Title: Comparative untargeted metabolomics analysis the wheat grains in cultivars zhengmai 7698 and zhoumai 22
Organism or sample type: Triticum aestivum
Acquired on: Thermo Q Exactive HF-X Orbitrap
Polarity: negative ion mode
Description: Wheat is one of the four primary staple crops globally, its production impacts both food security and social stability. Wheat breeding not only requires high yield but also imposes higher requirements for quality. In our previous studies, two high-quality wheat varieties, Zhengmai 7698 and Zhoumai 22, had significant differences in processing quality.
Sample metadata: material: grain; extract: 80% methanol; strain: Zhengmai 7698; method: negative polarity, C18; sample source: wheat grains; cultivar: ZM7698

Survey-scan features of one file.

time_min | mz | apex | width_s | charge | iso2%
8.55 | 539.1077 | 1.0e6 | 5 | - | -
8.56 | 329.1284 | 1.4e6 | 4 | - | -
8.56 | 675.0830 | 1.0e6 | 4 | - | -
8.56 | 487.2904 | 1.0e6 | 4 | - | -
8.56 | 743.0705 | 1.0e6 | 4 | - | -
8.57 | 805.4847 | 2.5e6 | 30 | 1 | -
8.57 | 431.2203 | 1.7e6 | 6 | 1 | -
8.57 | 226.9657 | 1.6e6 | 186 | - | -
8.57 | 872.4678 | 1.6e6 | 19 | 1 | -
8.57 | 308.9159 | 1.1e6 | 121 | - | -
8.58 | 593.2735 | 5.8e6 | 5 | 1 | -
8.58 | 243.1964 | 2.5e6 | 5 | - | -
8.59 | 484.3058 | 1.7e6 | 10 | 1 | -
8.60 | 421.1880 | 4.6e6 | 5 | 1 | -
8.61 | 453.9264 | 2.3e6 | 114 | - | -
8.61 | 489.1754 | 1.1e6 | 5 | - | -
8.62 | 293.2123 | 1.6e6 | 6 | 1 | -
8.62 | 455.2417 | 1.6e6 | 5 | - | -
8.64 | 396.2518 | 1.1e6 | 5 | - | -
8.65 | 800.5456 | 5.2e6 | 27 | 1 | -
8.65 | 580.2873 | 1.9e6 | 5 | 1 | -
8.66 | 452.2784 | 7.4e6 | 5 | 1 | -
8.68 | 249.1494 | 6.7e6 | 5 | 1 | -
8.68 | 698.2905 | 5.1e6 | 6 | 1 | -
8.68 | 766.2780 | 3.1e6 | 5 | 1 | -
8.68 | 666.0604 | 2.6e6 | 10 | 1 | 15
8.68 | 834.2658 | 2.4e6 | 5 | 1 | -
8.68 | 573.2448 | 2.1e6 | 5 | 1 | -
8.68 | 902.2527 | 1.7e6 | 5 | 1 | -
8.68 | 970.2399 | 1.3e6 | 6 | 1 | -
8.68 | 740.5252 | 1.2e6 | 26 | - | -
8.69 | 529.3017 | 3.9e6 | 5 | 1 | -
8.69 | 311.2593 | 1.4e6 | 14 | - | -
8.69 | 761.4984 | 1.3e6 | 19 | 1 | -
8.69 | 742.5403 | 1.3e6 | 27 | - | -
8.69 | 597.2889 | 1.2e6 | 4 | - | -
8.69 | 1038.2273 | 1.1e6 | 5 | - | -
8.70 | 415.1458 | 8.0e6 | 5 | 1 | -
8.70 | 745.3635 | 6.8e6 | 5 | 1 | 11
8.70 | 568.3062 | 1.8e6 | 8 | 1 | -
